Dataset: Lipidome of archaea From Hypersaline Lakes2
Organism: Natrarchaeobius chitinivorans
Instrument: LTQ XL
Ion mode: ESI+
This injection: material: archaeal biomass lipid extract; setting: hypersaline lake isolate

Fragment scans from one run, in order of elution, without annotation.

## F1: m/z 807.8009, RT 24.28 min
169.0116|63;173.1144|61;183.1786|81;197.1844|104;211.0500|343;224.9975|56;
229.1630|52;337.3810|246;339.3340|366;340.4120|89;355.3690|53;357.3198|789;
373.3332|798;374.4026|185;435.4958|171;436.4846|54;453.4244|104;491.3989|50;
509.3972|342;510.2739|117;527.4977|706;528.5959|176;535.7441|49;635.7703|82;
653.5109|1000;654.7554|496;733.6917|709;734.6830|300;788.3436|54;789.6603|262;
790.6163|157;805.6969|57

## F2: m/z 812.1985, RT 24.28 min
211.0053|212;212.2243|108;247.0975|225;339.4223|189;341.4193|126;357.3404|349;
358.3118|205;359.4437|220;373.4418|410;374.3928|533;375.3676|250;428.2269|130;
510.5145|211;511.5253|154;523.5269|180;528.3589|281;529.4383|183;531.6782|107;
532.4436|481;533.4623|107;537.6347|546;538.6292|320;551.6744|256;552.6669|131;
565.6414|127;654.8378|376;655.5460|1000;656.4859|129;735.5867|711;736.6293|183;
767.6432|109;791.7006|429;792.5532|111;793.4524|406;794.5099|369;809.7067|515

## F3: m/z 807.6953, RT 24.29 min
173.1558|66;183.1793|79;197.1894|59;211.0163|357;339.4135|256;340.4056|67;
355.3524|79;357.3011|730;358.4156|133;373.3051|888;374.4460|151;435.3666|154;
453.3575|92;509.4354|433;510.4640|67;527.4937|658;528.4918|200;537.5096|47;
635.6048|71;653.5736|1000;654.6424|387;733.7001|673;734.5457|255;788.7062|44;
789.7026|214;790.6321|112;805.7897|80

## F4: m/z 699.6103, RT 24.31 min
161.1785|121;177.1962|400;221.1719|354;223.2577|106;241.2055|88;256.2956|59;
264.7150|69;265.3176|293;285.3164|631;286.3187|81;309.2421|441;329.1976|768;
353.3173|277;373.0489|114;397.4315|283;415.3686|184;435.4932|142;441.2646|172;
445.3525|59;459.3572|87;461.2832|81;479.5148|146;485.5512|118;503.4095|1000;
504.5145|165;505.4635|131;523.4916|74;567.5681|189;568.5572|66;593.2381|91;
611.4086|471;612.5936|181;655.5668|434;656.6161|128;681.4544|149;682.3752|63

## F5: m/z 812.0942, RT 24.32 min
211.0387|291;247.1305|305;337.2896|114;338.7055|106;358.4089|302;373.3293|323;
374.3282|311;375.2933|168;427.2781|123;509.4434|197;510.4778|114;511.4628|176;
523.5128|249;527.4154|118;528.5242|218;529.3578|310;532.4105|545;533.2995|202;
537.6518|575;538.7227|212;551.6756|292;552.7780|131;650.7221|110;654.8388|237;
655.5953|1000;656.4566|164;687.7377|123;735.6949|647;736.8692|111;791.9286|502;
792.9877|321;793.7689|366;794.6306|156;795.6243|124;802.2761|106;809.6535|393

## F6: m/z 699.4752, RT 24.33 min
175.1931|97;177.2208|440;197.0269|53;221.1884|267;223.2731|60;241.2997|69;
265.1842|410;267.3124|76;285.2403|593;286.2722|73;309.2243|457;329.3049|721;
330.3917|130;353.2520|349;373.2202|61;391.3694|78;397.2567|188;415.4588|133;
435.4963|114;441.3513|108;459.3629|94;479.5497|139;485.3642|143;503.3480|1000;
504.4029|209;505.5355|52;523.5206|103;524.4578|52;549.2623|88;567.6415|173;
593.3878|143;611.4528|495;612.5831|110;655.5139|483;656.5721|144;681.4765|114

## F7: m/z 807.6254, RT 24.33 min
197.1379|66;211.0703|304;280.7447|41;339.2500|392;355.3367|150;357.3748|695;
373.2785|792;374.3856|127;435.4748|140;453.4014|106;491.3095|42;509.5037|374;
510.5550|75;527.4638|677;528.5314|179;635.5537|66;653.4650|1000;654.6596|401;
733.6105|734;734.7843|320;789.7004|256;790.6204|62;805.7006|106

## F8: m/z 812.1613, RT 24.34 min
211.0493|184;247.1578|395;339.3559|162;341.2941|147;373.3080|231;374.3080|336;
375.3638|177;509.5602|138;510.4772|232;511.4688|177;521.0890|107;523.5727|223;
524.4557|110;527.4693|153;528.5671|308;529.5765|260;532.5558|257;533.5330|119;
537.4783|577;538.6734|238;551.3456|200;552.6270|136;565.4647|109;653.4853|192;
654.7076|234;655.6446|1000;656.6009|130;735.7117|605;736.7379|121;767.8470|104;
791.7417|242;792.8462|243;793.7927|304;794.6950|293;795.6567|116;809.6265|529

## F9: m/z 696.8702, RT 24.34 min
311.3369|1000;312.3744|194;694.7834|60

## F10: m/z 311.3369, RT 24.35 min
67.0800|245;83.0577|1000;95.0360|921;104.9420|109;107.1096|514;109.1258|567;
129.0497|126;133.0693|381;161.2043|299;163.1000|187;167.1182|198;175.1324|217;
190.1486|179;193.1445|879;195.1396|74;203.0750|110;223.2300|116;247.3055|362;
265.2729|565;273.2457|177

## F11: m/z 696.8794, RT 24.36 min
309.3355|170;310.3697|44;311.3761|1000;694.6689|54

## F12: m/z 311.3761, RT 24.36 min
109.1484|88;111.0991|73;115.1552|62;125.0209|47;135.0907|49;175.1812|44;
250.1986|56;272.9636|61;309.3686|1000

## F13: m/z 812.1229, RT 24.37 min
211.1589|352;233.0864|125;247.1425|253;357.2857|283;358.3099|392;373.3239|360;
374.2958|346;375.3552|311;436.4009|194;510.4796|173;511.5160|255;523.5381|190;
527.5861|187;528.5194|366;529.4840|392;532.4297|498;535.6635|123;536.7950|147;
537.6850|778;538.6984|274;551.7485|406;566.0180|120;653.6931|140;655.0412|570;
655.6830|1000;656.7366|118;734.8037|148;735.6561|981;755.7886|118;776.3140|195;
791.5919|426;792.6762|367;793.6140|462;794.6540|400;795.5825|219;809.5895|615

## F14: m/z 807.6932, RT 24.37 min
169.1316|66;173.1055|77;183.2328|51;197.1147|94;211.1152|315;225.2493|51;
337.3912|156;338.6600|55;339.3389|270;340.3890|107;356.6844|72;357.3318|638;
358.3674|111;373.3120|921;374.3861|193;423.3751|40;435.4389|142;453.5096|111;
509.4387|436;510.4587|63;527.4363|757;528.6014|163;535.6601|54;653.6077|1000;
654.6072|438;733.7273|745;734.6744|273;788.3549|83;789.5548|259;790.6799|130;
805.7896|43

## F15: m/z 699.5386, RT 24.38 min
175.1807|55;177.1732|401;219.2220|53;221.2440|270;223.1537|76;265.1800|365;
267.3331|67;285.2978|592;309.2722|398;310.3150|63;311.2811|73;329.2038|738;
330.3304|101;353.3286|295;373.2615|96;397.3010|214;415.3188|175;435.4054|97;
441.2905|142;459.4401|141;479.4358|103;485.3123|74;503.4117|1000;504.3942|197;
523.3715|92;549.4437|56;567.5087|182;593.3430|116;611.4863|559;612.5145|138;
655.5726|434;656.5253|120;679.5364|50;680.7906|62;681.4006|97;682.3829|50

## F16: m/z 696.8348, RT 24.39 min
309.3419|192;310.3459|49;311.3569|1000;312.3639|185;694.6937|65

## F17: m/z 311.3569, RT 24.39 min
87.8974|70;91.0936|150;95.0717|197;111.1486|48;119.0441|82;121.1044|154;
133.1178|138;161.2117|148;177.1950|54;192.0877|47;195.0945|55;207.1102|122;
209.1824|47;247.3043|158;309.3791|1000

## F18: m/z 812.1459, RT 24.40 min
211.0753|189;247.1063|649;337.3139|158;357.4208|276;358.3884|236;359.4269|208;
373.2885|284;374.3390|481;375.3971|218;427.3909|163;509.6124|122;510.4549|147;
511.4606|231;521.2082|133;523.5771|146;528.4941|418;529.4207|331;532.3535|165;
537.5870|682;538.6484|413;551.4886|238;552.6284|223;565.6157|122;655.5366|1000;
656.8004|155;735.0997|243;735.7120|531;755.9713|132;769.2800|135;791.6686|377;
792.7139|272;793.6412|357;794.7545|341;795.6103|177;809.6500|516;810.5809|159

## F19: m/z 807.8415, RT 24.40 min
173.1485|84;197.2274|111;211.0625|357;339.3614|375;340.3708|69;355.3647|121;
357.2719|847;358.3933|210;373.3029|829;374.3526|245;435.3959|191;453.5411|87;
491.5173|43;509.3260|342;510.4409|92;527.4447|903;528.5015|167;535.4335|75;
537.6176|42;592.5032|42;653.6026|1000;654.6363|385;733.6733|862;734.6607|414;
788.6920|47;789.6394|301;790.6973|111;805.6259|64

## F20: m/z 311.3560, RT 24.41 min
69.0668|96;105.0660|44;161.1168|57;250.2758|112;309.3426|1000

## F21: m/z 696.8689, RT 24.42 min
311.3055|1000;312.3367|197;694.7592|73

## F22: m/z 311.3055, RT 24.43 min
97.1356|203;135.0749|105;147.1381|70;151.0667|54;166.1060|70;177.2303|59;
179.1305|52;247.2665|122;309.3858|1000

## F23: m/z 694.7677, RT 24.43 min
309.3821|643;311.3283|1000;312.2750|95;692.7225|41

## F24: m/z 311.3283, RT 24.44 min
81.0874|43;95.1200|97;97.0126|130;121.0392|98;137.1507|77;151.1861|63;
161.1413|52;179.2299|49;247.2546|58;250.3171|99;251.2730|42;273.1394|86;
309.3320|1000

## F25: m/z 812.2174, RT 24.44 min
211.1353|224;247.1679|757;339.3091|153;340.3917|191;357.4090|260;358.3966|412;
359.2552|187;373.3860|311;374.4185|328;425.3815|130;510.4014|181;511.4380|158;
521.2161|131;527.3570|256;528.5600|441;529.5965|327;531.8379|161;532.5978|129;
537.5527|809;538.5237|324;551.6183|442;552.7169|206;565.6636|135;653.5215|135;
654.7983|455;655.5778|1000;735.5593|837;769.7451|172;775.5591|140;791.6401|425;
792.8607|419;793.6037|388;794.5966|477;802.1401|142;809.6175|633;810.6970|333

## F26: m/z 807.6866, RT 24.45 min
169.0099|68;173.1599|42;183.0865|69;197.1811|63;211.0632|327;280.7576|40;
339.3999|314;355.2927|97;357.2490|653;358.3867|130;373.3786|828;374.4587|173;
422.4760|70;423.4111|51;435.3378|172;453.4509|65;491.3199|57;509.3937|251;
510.4990|71;527.4577|702;528.4926|196;535.5452|43;537.7000|51;653.5876|1000;
654.6563|280;733.6602|754;734.6960|257;788.5912|75;789.5860|270;790.7318|127;
805.6844|60

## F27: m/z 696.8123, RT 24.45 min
309.3520|1000;694.7087|339

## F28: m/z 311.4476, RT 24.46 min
81.0489|58;83.0786|59;123.0925|51;135.0842|89;189.0981|41;309.3812|1000

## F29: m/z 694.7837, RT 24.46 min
309.3427|723;310.3398|186;311.3781|1000;312.3728|103;692.6943|44

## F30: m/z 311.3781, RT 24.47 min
83.1168|79;107.1368|43;121.1340|44;123.1243|47;135.1785|47;149.1115|40;
165.1203|72;207.1078|43;247.2491|46;309.3570|1000

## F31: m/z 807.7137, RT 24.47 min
169.1182|46;173.1859|56;196.9863|128;211.0145|295;225.1968|62;281.0604|48;
337.4197|252;339.3585|328;340.3291|85;355.3594|91;357.2847|695;358.3071|160;
373.3196|813;374.4302|199;422.4515|42;435.4918|189;453.4435|82;491.4391|45;
509.4330|416;510.4221|70;527.4832|870;528.5597|170;653.5635|1000;654.7079|379;
733.7115|786;734.6529|353;788.5790|61;789.6412|308;790.7059|161;805.7206|101

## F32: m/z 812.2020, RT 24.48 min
211.1661|265;247.0364|585;337.6539|116;340.3179|139;341.3389|147;349.2880|109;
357.3846|257;373.4184|230;374.4459|511;375.3272|245;427.3743|182;435.6572|110;
509.4474|182;510.5020|124;511.4012|236;527.2822|150;528.5311|380;529.5402|266;
537.5908|560;538.6210|340;551.6788|253;565.5997|254;649.5965|130;653.5714|186;
654.7298|254;655.6299|1000;656.5747|274;734.7305|111;735.6971|588;736.7823|143;
752.5070|104;791.7641|423;792.6444|365;793.8749|346;794.6953|321;809.6812|582

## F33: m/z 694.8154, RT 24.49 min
312.3309|1000;386.4749|161;387.1732|48;406.3708|107;677.5158|66;692.7094|576

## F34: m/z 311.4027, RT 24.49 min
69.0893|1000;81.1162|735;93.0925|477;96.0559|294;107.0632|149;119.0401|737;
120.1486|106;121.1087|516;123.1110|622;125.0766|368;137.0935|210;140.1296|106;
146.9975|297;151.1428|305;155.1519|195;165.1851|419;209.2251|881;219.2057|172;
221.1888|119;247.2188|395

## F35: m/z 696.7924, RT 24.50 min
311.3682|1000;312.3621|199;694.6545|113

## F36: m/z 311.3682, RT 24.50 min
83.0925|77;107.1324|75;121.1560|86;133.1236|42;137.1054|56;147.0722|85;
161.0989|55;309.3789|1000

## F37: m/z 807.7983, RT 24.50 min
169.1342|41;173.1471|59;183.1985|80;197.1105|74;211.0692|339;337.3643|155;
339.3298|304;355.2252|104;357.3135|715;358.3876|126;373.3704|855;374.3529|104;
422.3826|50;423.4429|61;424.4655|48;435.4814|171;453.3709|147;491.5628|59;
509.3273|378;510.3824|56;527.4272|694;528.3997|184;537.6747|49;653.5547|1000;
654.5048|368;733.6345|712;734.5899|300;788.4198|116;789.5714|316;790.5920|190;
805.8118|90

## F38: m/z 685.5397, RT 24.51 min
177.2221|408;219.2408|52;221.2299|354;227.1037|62;265.2975|318;271.1925|365;
272.2091|40;309.2906|282;311.1965|46;315.3353|472;316.1774|49;353.2587|298;
354.3921|57;371.2535|49;377.3109|42;397.3399|158;415.3960|78;421.5193|119;
441.2986|115;459.5518|85;465.5403|101;485.2810|80;503.3636|1000;504.4111|183;
509.4615|42;553.5850|126;579.2374|63;597.5576|390;598.5098|99;641.4792|299;
642.5169|98;667.2009|77

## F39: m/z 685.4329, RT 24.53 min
161.0250|78;175.1889|90;177.1227|346;183.1472|70;219.1609|63;221.1940|335;
223.2370|101;226.9861|58;265.3108|341;267.2147|83;271.2983|429;309.2637|418;
311.3227|68;315.2122|569;353.2956|247;359.2156|65;371.3702|53;397.3193|168;
413.2582|76;415.4287|109;421.4800|68;441.3788|111;459.3279|83;465.4414|154;
485.4022|76;503.4153|1000;504.4602|177;509.5344|125;535.5151|79;553.4728|120;
579.3824|73;597.5434|451;598.6855|85;641.5003|505;642.5486|105;667.4829|106

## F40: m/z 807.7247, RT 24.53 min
173.0941|76;183.1803|85;197.1673|86;210.9948|359;213.1520|42;337.3826|249;
339.4219|335;340.3933|62;355.2722|121;357.2906|767;358.4129|150;373.3244|873;
374.3801|164;422.3735|48;435.3788|168;436.3699|52;453.5015|120;509.4031|330;
510.4363|60;527.5096|738;528.4878|199;535.8183|83;653.5497|1000;654.7087|342;
733.1102|53;733.7381|624;734.6447|347;788.2841|105;789.5897|378;790.6607|157;
805.8018|86
